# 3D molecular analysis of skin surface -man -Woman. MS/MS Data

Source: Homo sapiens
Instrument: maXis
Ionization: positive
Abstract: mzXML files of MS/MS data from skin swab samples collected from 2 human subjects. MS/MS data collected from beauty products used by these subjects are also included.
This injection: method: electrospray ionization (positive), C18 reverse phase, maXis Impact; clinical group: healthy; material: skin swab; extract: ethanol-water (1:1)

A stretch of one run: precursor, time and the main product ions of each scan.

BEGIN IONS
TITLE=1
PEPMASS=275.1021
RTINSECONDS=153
105.986 363
128.056 333
137.078 268
156.084 297
159.094 892
169.087 285
184.076 315
188.073 268
193.082 268
202.081 999
203.084 274
204.095 285
216.000 274
223.092 315
223.133 291
229.099 268
245.082 315
259.083 345
END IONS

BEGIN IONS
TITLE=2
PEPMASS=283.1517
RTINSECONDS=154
95.068 102
163.075 100
167.072 96
179.970 88
196.064 100
203.067 109
213.120 79
217.131 105
219.103 96
223.080 79
227.073 96
243.238 82
251.086 312
265.140 119
266.141 104
281.093 81
281.133 207
283.152 999
END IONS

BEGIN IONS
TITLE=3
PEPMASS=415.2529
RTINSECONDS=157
81.883 283
116.072 266
133.086 554
140.072 300
163.060 271
185.073 271
217.142 248
219.138 347
247.055 294
265.163 254
327.063 248
343.006 243
371.172 306
371.233 266
389.738 248
413.174 294
413.268 277
415.255 999
END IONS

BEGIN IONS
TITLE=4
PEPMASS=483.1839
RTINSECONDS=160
110.073 295
122.046 260
137.060 999
178.074 315
222.068 270
237.092 345
245.223 260
267.097 425
277.122 270
289.997 270
315.123 315
357.061 275
401.028 305
421.164 255
431.723 285
481.267 694
481.325 345
483.184 644
END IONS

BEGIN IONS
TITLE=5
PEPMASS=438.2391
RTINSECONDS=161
106.054 491
123.099 410
140.049 393
185.054 419
225.109 508
229.122 464
249.171 517
253.129 366
255.119 401
267.181 366
277.146 464
299.086 375
324.233 410
328.086 419
361.108 375
397.211 580
434.772 580
438.239 999
END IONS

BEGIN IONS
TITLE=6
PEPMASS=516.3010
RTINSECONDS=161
99.045 117
142.944 109
151.096 93
155.074 97
177.118 189
199.082 103
261.135 144
305.161 161
331.164 161
349.185 185
359.038 105
415.013 95
455.252 101
456.738 107
499.276 999
500.275 227
501.272 224
516.299 325
END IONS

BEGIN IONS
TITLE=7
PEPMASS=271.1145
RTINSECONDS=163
163.029 127
170.973 116
175.065 139
183.102 133
205.151 148
209.075 122
209.124 151
219.035 116
219.082 136
225.019 133
228.075 101
238.144 156
248.101 101
251.792 104
260.076 130
268.174 119
269.115 339
271.114 999
END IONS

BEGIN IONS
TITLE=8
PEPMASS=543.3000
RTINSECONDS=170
111.044 234
137.057 180
159.117 173
177.113 291
179.082 220
181.051 390
219.102 257
331.181 295
343.107 315
355.198 190
381.076 207
437.224 169
455.246 196
500.260 166
508.008 176
541.257 268
541.268 301
543.296 999
END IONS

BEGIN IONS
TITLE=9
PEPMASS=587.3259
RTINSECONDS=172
133.086 304
151.038 113
177.061 119
177.117 122
197.074 113
287.148 217
305.158 343
307.151 113
349.186 167
351.211 117
367.203 215
371.241 141
393.209 122
424.136 119
555.842 124
579.684 145
585.641 132
587.324 999
END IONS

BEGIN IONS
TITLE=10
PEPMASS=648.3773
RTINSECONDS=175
179.071 451
210.074 433
217.107 424
221.143 548
227.069 442
230.890 415
271.096 415
311.141 460
334.938 601
436.891 521
440.760 460
455.258 557
482.272 424
587.335 999
615.240 548
631.350 628
632.380 813
646.606 424
END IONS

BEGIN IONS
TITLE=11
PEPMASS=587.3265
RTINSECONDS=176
97.028 449
133.084 459
151.048 520
245.085 510
252.133 520
254.982 540
285.043 540
306.984 489
307.141 540
362.027 571
417.067 479
437.244 530
443.228 500
497.109 489
549.209 489
563.106 540
585.293 724
587.322 999
END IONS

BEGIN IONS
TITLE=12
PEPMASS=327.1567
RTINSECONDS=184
100.914 275
121.159 293
133.084 373
139.010 258
143.042 222
148.845 240
155.101 249
158.175 289
166.088 262
175.094 262
177.113 369
208.083 226
243.089 231
256.825 235
282.093 253
293.116 222
301.133 226
325.193 999
END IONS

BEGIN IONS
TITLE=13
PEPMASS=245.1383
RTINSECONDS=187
116.062 458
125.099 591
134.071 416
153.092 583
156.054 275
159.074 358
171.097 475
183.037 458
187.079 741
207.137 624
209.112 283
209.152 483
219.109 291
227.057 416
227.119 708
228.117 383
229.143 325
245.137 999
END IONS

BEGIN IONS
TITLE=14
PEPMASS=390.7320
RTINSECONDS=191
133.084 215
199.126 165
209.087 204
219.056 173
219.094 287
230.121 173
241.135 176
253.072 179
262.143 167
285.160 287
296.155 212
309.115 193
348.200 167
353.161 179
382.220 999
382.716 310
383.222 170
388.242 240
END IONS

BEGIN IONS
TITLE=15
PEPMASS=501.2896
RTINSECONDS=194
127.038 93
133.088 171
195.116 133
232.135 110
239.128 100
272.159 93
309.195 98
331.174 168
333.214 107
382.222 103
405.246 108
471.283 108
479.271 100
491.274 170
497.264 98
498.268 94
499.189 96
501.290 999
END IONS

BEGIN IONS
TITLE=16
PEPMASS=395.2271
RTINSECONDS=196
133.085 452
166.087 315
178.066 263
188.104 310
199.123 294
210.115 394
211.117 305
221.143 315
254.141 415
264.139 315
278.064 284
279.117 321
334.213 268
384.239 342
384.734 289
392.740 273
393.194 410
395.224 999
END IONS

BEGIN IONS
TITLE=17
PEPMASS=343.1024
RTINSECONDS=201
93.039 379
101.042 418
122.046 411
137.061 777
139.073 313
141.071 333
161.056 333
163.079 999
165.056 333
169.058 385
181.052 920
203.104 457
259.197 366
295.142 483
312.135 327
322.165 385
325.089 771
341.338 372
END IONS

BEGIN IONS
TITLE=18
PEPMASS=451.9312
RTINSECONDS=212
155.101 509
157.088 529
177.116 519
205.091 705
210.118 578
273.148 587
291.130 578
299.171 587
339.128 617
374.153 578
387.960 568
404.106 529
415.223 548
415.256 999
433.202 813
436.275 548
440.246 519
449.238 539
END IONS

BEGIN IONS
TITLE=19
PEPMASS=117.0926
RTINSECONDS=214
89.063 166
91.057 444
97.063 365
110.983 674
117.093 999
END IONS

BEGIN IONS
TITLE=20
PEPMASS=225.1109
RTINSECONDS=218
91.057 672
110.071 872
123.083 672
132.048 527
145.063 527
147.081 999
147.119 726
153.098 399
161.949 672
165.092 672
181.045 980
181.158 890
185.052 744
185.995 708
191.138 690
207.131 708
209.075 980
209.153 527
END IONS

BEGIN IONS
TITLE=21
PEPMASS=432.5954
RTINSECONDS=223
102.071 254
107.048 369
130.878 254
133.087 323
155.096 385
177.116 999
178.111 242
190.130 254
199.123 418
208.120 237
221.136 348
243.150 446
307.170 585
308.174 319
359.170 237
379.194 279
413.214 332
423.926 291
END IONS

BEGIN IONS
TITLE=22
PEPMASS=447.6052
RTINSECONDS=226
102.070 442
133.086 950
146.090 508
168.107 909
177.114 893
178.114 418
199.076 491
208.135 459
221.137 729
230.141 426
265.139 418
265.164 999
309.190 549
321.119 418
347.124 450
427.168 459
429.188 557
445.318 483
END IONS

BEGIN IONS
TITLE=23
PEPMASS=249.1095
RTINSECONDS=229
105.074 316
118.994 216
180.080 410
189.135 266
203.070 266
216.147 539
217.087 295
224.825 72
231.141 295
247.080 367
249.111 999
END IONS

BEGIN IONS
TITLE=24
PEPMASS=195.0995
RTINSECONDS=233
112.995 150
119.052 217
133.031 180
133.054 183
133.070 191
134.029 127
134.966 195
151.112 146
155.108 157
163.874 120
164.920 56
169.063 198
171.002 75
193.159 150
195.100 999
END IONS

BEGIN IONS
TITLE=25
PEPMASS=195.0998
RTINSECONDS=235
95.089 903
110.973 903
117.967 838
133.066 564
151.078 709
154.970 419
160.052 806
169.973 790
174.983 693
175.115 645
177.119 709
182.045 999
187.003 371
193.085 548
193.163 773
195.101 870
END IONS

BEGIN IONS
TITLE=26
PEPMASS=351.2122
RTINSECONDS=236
99.081 51
119.087 55
120.949 44
125.058 58
178.098 46
207.140 64
217.125 44
221.807 56
223.077 43
227.267 47
244.914 44
249.146 62
259.056 54
261.139 43
311.095 57
349.173 113
349.201 131
351.212 999
END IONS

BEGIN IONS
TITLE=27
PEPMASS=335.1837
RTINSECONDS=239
93.068 134
108.897 128
129.056 143
167.069 107
192.047 122
261.187 95
274.103 104
275.135 104
277.173 122
279.100 128
298.215 116
301.113 152
319.182 140
329.851 128
331.824 98
333.175 167
333.214 116
335.183 999
END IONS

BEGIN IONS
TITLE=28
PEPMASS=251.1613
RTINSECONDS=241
103.081 52
126.973 63
128.988 44
143.016 53
169.120 45
170.020 58
174.076 64
185.108 44
191.975 39
211.080 49
211.129 41
232.074 45
232.930 55
233.145 54
233.165 63
234.147 42
249.148 106
251.162 999
END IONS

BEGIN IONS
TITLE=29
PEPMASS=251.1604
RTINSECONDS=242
78.110 81
123.112 79
129.031 73
149.095 74
160.998 102
195.109 95
205.049 60
207.126 65
212.984 65
215.057 82
218.091 58
219.088 95
232.087 61
233.146 60
238.113 61
249.112 60
249.143 56
251.162 999
END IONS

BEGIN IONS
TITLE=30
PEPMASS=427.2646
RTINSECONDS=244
121.107 91
133.091 82
171.103 122
214.106 93
226.086 87
245.151 93
258.150 103
275.138 93
324.132 89
350.380 86
351.207 117
371.180 89
408.268 93
411.804 84
416.177 105
425.228 141
425.654 84
427.267 999
END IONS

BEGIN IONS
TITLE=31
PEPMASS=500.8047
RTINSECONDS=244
93.068 438
111.073 438
133.098 526
153.058 517
158.094 447
167.066 473
177.116 999
199.128 552
221.137 456
227.164 526
265.165 447
271.168 535
279.812 500
279.836 491
439.165 456
459.280 535
488.670 456
499.262 438
END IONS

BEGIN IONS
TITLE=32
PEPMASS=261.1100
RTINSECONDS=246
147.025 340
201.092 360
205.097 484
227.054 546
227.168 402
255.141 463
258.867 216
259.082 453
259.133 443
261.111 999
END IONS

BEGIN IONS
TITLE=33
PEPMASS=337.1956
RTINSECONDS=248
136.060 666
177.098 982
195.070 516
199.079 999
223.886 682
233.030 666
274.105 966
275.092 532
285.147 732
295.092 649
301.873 599
304.190 699
320.883 599
322.164 582
327.804 466
332.701 466
335.152 483
335.186 582
END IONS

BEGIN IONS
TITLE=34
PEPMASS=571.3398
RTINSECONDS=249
168.102 513
234.137 532
243.151 578
287.170 980
294.826 605
302.180 999
342.188 513
368.210 605
391.964 550
478.272 641
490.550 605
527.707 541
544.796 541
550.314 559
556.808 586
561.562 541
566.837 678
568.174 641
END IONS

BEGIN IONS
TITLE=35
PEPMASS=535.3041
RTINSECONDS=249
120.084 226
133.086 193
237.140 201
255.096 238
261.116 210
282.033 193
361.171 214
379.201 214
418.250 193
429.109 201
451.245 197
475.309 222
490.149 226
521.358 193
532.179 201
533.258 193
533.315 322
535.311 999
END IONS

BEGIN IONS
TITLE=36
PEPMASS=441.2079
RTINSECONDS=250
95.091 128
98.978 109
100.970 121
114.042 109
159.026 94
207.105 104
215.115 104
227.155 94
237.113 92
249.190 109
291.119 128
303.091 87
327.098 94
365.021 104
424.131 113
425.259 200
439.226 154
441.207 999
END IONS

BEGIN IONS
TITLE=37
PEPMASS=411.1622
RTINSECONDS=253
147.126 120
160.993 102
167.069 95
217.154 89
226.086 114
229.990 102
238.079 102
279.193 89
295.168 106
298.102 118
299.133 87
313.222 89
362.243 106
377.185 112
377.309 114
385.142 116
393.278 97
411.160 999
END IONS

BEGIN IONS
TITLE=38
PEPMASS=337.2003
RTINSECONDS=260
125.092 258
129.957 374
131.003 258
173.053 251
192.066 292
196.184 245
199.074 394
207.041 272
209.049 353
223.142 265
243.157 306
244.995 353
249.061 320
301.181 408
318.279 333
335.183 333
335.223 999
337.200 931
END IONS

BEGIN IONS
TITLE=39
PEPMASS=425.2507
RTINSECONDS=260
139.113 321
144.079 372
187.212 350
190.110 460
213.123 379
237.113 335
251.204 379
325.147 335
363.202 343
367.164 328
388.144 452
389.227 460
393.206 350
403.714 335
406.273 335
408.687 328
423.215 335
425.247 999
END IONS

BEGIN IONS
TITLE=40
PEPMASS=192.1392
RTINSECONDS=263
97.134 236
103.967 270
107.079 395
115.054 298
119.052 215
149.967 264
167.975 257
178.965 222
190.022 361
190.118 291
192.136 999
END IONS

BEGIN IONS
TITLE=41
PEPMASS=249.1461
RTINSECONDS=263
110.090 276
111.029 296
112.925 335
121.027 223
123.079 250
130.998 79
146.155 33
149.061 250
151.038 375
178.903 289
187.155 283
192.096 302
207.022 164
214.094 263
232.074 276
247.177 177
249.145 999
END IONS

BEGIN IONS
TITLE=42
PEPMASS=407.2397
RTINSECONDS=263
116.055 533
147.080 493
154.106 706
196.942 533
208.074 586
222.091 533
273.118 533
305.166 506
317.180 506
327.239 999
346.205 546
347.313 533
364.686 599
371.287 586
387.238 573
387.305 546
405.142 546
405.222 679
END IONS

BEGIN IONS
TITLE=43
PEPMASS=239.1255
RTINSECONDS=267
91.067 182
158.954 297
172.102 297
177.094 398
177.127 344
178.092 209
217.072 378
237.100 297
237.186 189
237.257 203
239.124 999
END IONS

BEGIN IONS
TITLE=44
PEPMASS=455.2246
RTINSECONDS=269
133.059 101
133.091 114
155.096 132
195.104 106
262.282 91
293.130 117
305.139 114
308.153 114
335.181 93
337.130 93
359.215 91
365.047 106
395.701 134
396.378 97
409.195 95
440.179 95
453.195 97
455.225 999
END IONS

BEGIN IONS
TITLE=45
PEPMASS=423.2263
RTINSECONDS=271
109.067 725
121.100 838
123.050 742
152.114 999
205.051 838
209.135 806
211.103 886
225.115 790
235.111 822
247.136 758
313.173 822
349.196 758
357.106 742
377.139 790
388.124 774
407.205 742
420.234 758
421.218 725
END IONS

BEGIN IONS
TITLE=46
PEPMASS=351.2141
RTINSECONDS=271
106.136 84
107.048 109
115.837 104
160.133 82
169.100 139
169.128 109
179.034 84
215.059 89
270.186 101
289.147 94
332.193 109
342.129 111
344.142 72
345.191 82
345.872 64
348.185 82
349.203 114
351.210 999
END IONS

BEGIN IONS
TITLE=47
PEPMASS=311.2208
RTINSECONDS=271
107.048 456
124.088 478
131.137 630
162.103 434
168.105 478
169.089 630
193.168 423
206.976 391
224.068 402
237.085 532
253.253 619
257.154 413
262.150 413
275.191 456
292.231 391
293.181 456
293.212 999
309.124 445
END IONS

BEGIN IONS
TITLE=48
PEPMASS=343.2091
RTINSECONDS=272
119.085 254
125.063 278
147.042 254
163.078 254
165.092 301
167.109 319
193.128 278
197.046 266
233.076 272
247.093 278
291.191 414
305.132 278
325.197 313
327.220 266
328.240 260
341.103 296
341.135 325
343.207 999
END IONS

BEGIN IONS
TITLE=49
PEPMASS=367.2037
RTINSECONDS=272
109.102 335
113.060 247
195.073 263
209.112 296
266.148 247
270.163 247
282.141 269
286.271 241
331.142 241
338.132 351
347.224 500
349.193 263
350.275 247
358.439 335
364.702 241
365.140 423
365.224 461
367.205 999
END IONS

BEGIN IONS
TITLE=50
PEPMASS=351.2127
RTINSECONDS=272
122.096 135
135.036 135
156.042 175
158.107 141
175.115 124
181.125 146
196.103 132
268.135 149
289.184 141
293.137 124
300.163 138
312.142 149
322.179 138
348.293 175
349.147 135
349.195 293
349.240 132
351.212 999
END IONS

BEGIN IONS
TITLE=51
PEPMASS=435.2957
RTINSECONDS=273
123.114 410
143.106 446
167.107 455
181.047 419
187.082 446
248.142 410
255.225 946
256.237 428
273.246 410
286.176 518
289.760 410
306.064 473
308.202 419
374.199 419
415.233 482
417.135 482
432.149 455
433.254 999
END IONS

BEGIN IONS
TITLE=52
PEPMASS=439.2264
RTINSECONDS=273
157.100 380
195.115 457
201.089 390
206.087 447
207.100 609
209.149 409
228.141 390
249.143 419
261.104 457
263.153 380
286.820 571
325.100 514
354.362 476
367.107 428
401.159 380
437.216 419
437.239 409
439.224 999
END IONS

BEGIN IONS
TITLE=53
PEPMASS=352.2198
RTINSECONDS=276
147.119 639
181.088 835
182.150 622
183.102 819
199.074 704
200.140 671
209.115 655
210.109 884
212.139 639
238.159 557
250.137 671
257.106 999
261.104 589
315.201 589
317.183 819
319.185 671
320.249 737
352.221 786
END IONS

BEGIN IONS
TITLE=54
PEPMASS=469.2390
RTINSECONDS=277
93.074 356
98.956 340
112.135 469
122.063 439
154.079 363
188.044 333
203.078 386
206.084 394
229.152 348
367.226 340
369.150 394
380.687 386
381.010 340
409.791 401
432.339 454
449.291 409
466.244 863
469.242 999
END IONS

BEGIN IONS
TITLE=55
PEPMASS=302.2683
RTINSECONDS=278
82.913 41
109.977 42
149.149 41
214.228 41
224.798 45
231.211 37
236.239 92
248.235 68
249.221 62
264.227 67
265.174 45
265.233 37
266.028 41
266.246 999
267.251 106
283.084 43
284.256 118
285.245 43
END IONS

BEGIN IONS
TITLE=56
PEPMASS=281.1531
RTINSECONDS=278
110.098 571
128.988 494
145.062 516
152.195 439
153.060 472
167.033 582
210.066 483
211.077 999
211.108 615
213.088 560
215.179 527
225.088 965
243.024 560
262.108 604
263.134 527
264.174 669
266.243 483
279.127 461
END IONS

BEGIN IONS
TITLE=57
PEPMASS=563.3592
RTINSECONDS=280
102.071 517
133.089 421
151.078 552
167.066 456
175.107 403
213.137 430
323.141 412
345.014 482
359.230 438
385.123 438
401.159 430
422.224 447
427.495 438
449.285 473
463.281 447
544.281 517
561.312 701
563.352 999
END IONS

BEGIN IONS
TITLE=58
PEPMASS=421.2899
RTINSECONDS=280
87.867 341
142.129 284
157.095 447
159.079 325
194.099 284
239.087 284
241.144 309
246.080 309
313.201 325
322.172 439
345.202 244
349.206 300
371.226 276
388.250 357
419.205 341
419.234 966
419.285 593
421.284 999
END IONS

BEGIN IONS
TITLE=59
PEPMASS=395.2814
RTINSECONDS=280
114.091 342
131.051 472
133.102 351
143.108 361
194.970 351
251.192 453
260.211 509
295.228 684
324.656 407
333.134 342
335.173 453
352.163 481
362.444 379
377.224 361
379.268 490
393.223 999
393.261 426
395.277 740
END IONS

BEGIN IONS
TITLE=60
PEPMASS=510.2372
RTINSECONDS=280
124.044 585
128.083 842
169.125 856
181.042 628
213.068 770
215.173 770
235.137 770
239.097 742
239.171 585
251.170 585
275.944 614
319.239 614
343.157 614
464.400 628
474.346 585
491.172 885
506.937 585
508.327 999
END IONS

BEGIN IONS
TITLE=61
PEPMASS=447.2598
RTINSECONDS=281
107.054 226
108.864 260
159.122 276
181.088 270
227.139 326
241.141 441
299.092 237
321.030 260
349.222 292
356.080 232
396.251 243
412.227 281
413.210 270
415.219 243
429.247 999
444.255 281
445.221 386
445.267 232
END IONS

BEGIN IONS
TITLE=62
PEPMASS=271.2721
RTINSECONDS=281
95.091 151
99.083 227
132.971 252
147.080 232
158.966 288
167.074 156
187.938 207
209.043 141
209.115 217
213.126 222
234.107 267
237.174 192
242.091 237
251.097 288
251.969 222
269.140 242
269.223 192
271.275 999
END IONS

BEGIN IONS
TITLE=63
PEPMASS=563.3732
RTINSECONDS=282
131.087 773
133.029 732
183.142 573
189.083 639
217.134 599
221.087 653
232.132 679
235.070 626
259.136 599
306.176 613
327.145 786
358.149 586
365.284 599
394.245 626
424.201 613
442.278 613
507.510 599
561.316 999
END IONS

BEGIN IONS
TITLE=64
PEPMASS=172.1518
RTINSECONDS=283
122.087 67
125.134 289
128.108 222
130.007 266
132.000 122
139.054 278
146.962 139
154.131 311
155.102 278
172.153 999
END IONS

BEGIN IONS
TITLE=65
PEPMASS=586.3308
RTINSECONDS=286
182.024 710
190.116 749
240.196 723
246.143 829
255.163 671
265.155 644
273.210 697
293.201 710
309.163 644
310.085 736
383.258 736
393.740 907
476.781 907
527.306 658
551.258 710
565.327 644
583.221 697
584.354 999
END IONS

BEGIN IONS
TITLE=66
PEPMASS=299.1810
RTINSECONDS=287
137.130 762
153.988 593
166.095 779
214.109 932
215.094 677
216.849 728
218.117 999
227.114 593
227.138 813
239.097 847
241.238 830
257.106 847
257.246 677
257.274 627
275.250 745
281.279 813
284.254 745
297.209 711
END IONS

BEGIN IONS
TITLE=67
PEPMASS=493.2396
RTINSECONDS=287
124.083 205
135.121 164
142.951 171
165.089 161
177.087 148
187.114 171
201.064 194
241.092 211
249.114 392
267.129 191
346.109 154
430.413 168
449.307 141
455.224 141
474.242 211
474.277 148
491.344 178
493.242 999
END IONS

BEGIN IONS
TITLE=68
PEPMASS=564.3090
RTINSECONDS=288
75.988 362
177.098 310
229.119 339
235.818 421
278.213 368
315.141 321
371.151 637
372.160 333
440.250 444
486.297 321
507.264 315
510.002 321
538.322 298
546.316 351
561.246 298
561.283 339
561.342 351
564.312 999
END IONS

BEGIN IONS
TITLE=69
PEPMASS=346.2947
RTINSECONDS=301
174.142 145
227.202 999
228.204 679
249.215 145
252.142 107
252.794 223
252.876 107
266.177 262
283.989 349
288.132 388
295.130 194
303.198 407
317.108 427
327.246 427
338.253 466
END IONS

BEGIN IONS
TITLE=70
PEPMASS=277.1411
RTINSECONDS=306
97.997 89
112.076 278
123.083 305
127.112 178
149.098 211
155.106 211
163.144 194
168.975 283
177.127 183
202.939 128
211.204 294
211.227 172
214.126 283
249.061 272
257.268 194
266.144 233
275.122 228
277.138 999
END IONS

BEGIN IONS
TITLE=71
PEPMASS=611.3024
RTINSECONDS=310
87.902 126
101.060 109
125.097 116
131.076 120
224.086 120
228.944 126
308.108 100
351.207 120
359.151 131
427.170 98
441.307 96
450.219 96
578.319 100
592.306 113
604.345 96
609.333 164
609.369 140
611.300 999
END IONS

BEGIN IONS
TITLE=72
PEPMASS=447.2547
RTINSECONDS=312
124.865 143
127.110 150
141.172 135
166.060 114
171.142 150
172.146 109
173.137 119
298.133 114
317.123 119
343.146 119
355.232 131
400.697 145
429.258 114
436.271 259
439.703 140
444.788 135
445.256 235
447.254 999
END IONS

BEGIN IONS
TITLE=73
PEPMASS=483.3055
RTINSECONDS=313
116.072 367
164.905 323
173.088 309
211.074 367
218.985 280
281.219 280
283.195 359
295.219 345
348.163 280
349.202 316
354.112 295
370.149 338
387.228 417
397.905 331
411.283 338
440.083 316
478.334 410
481.254 999
END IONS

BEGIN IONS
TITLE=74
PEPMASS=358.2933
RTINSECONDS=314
139.076 351
145.103 359
183.027 351
222.127 414
222.949 359
227.063 336
229.077 390
229.101 359
241.117 445
261.217 336
327.128 359
337.880 460
339.653 406
340.218 328
341.191 328
356.122 343
356.685 453
358.294 999
END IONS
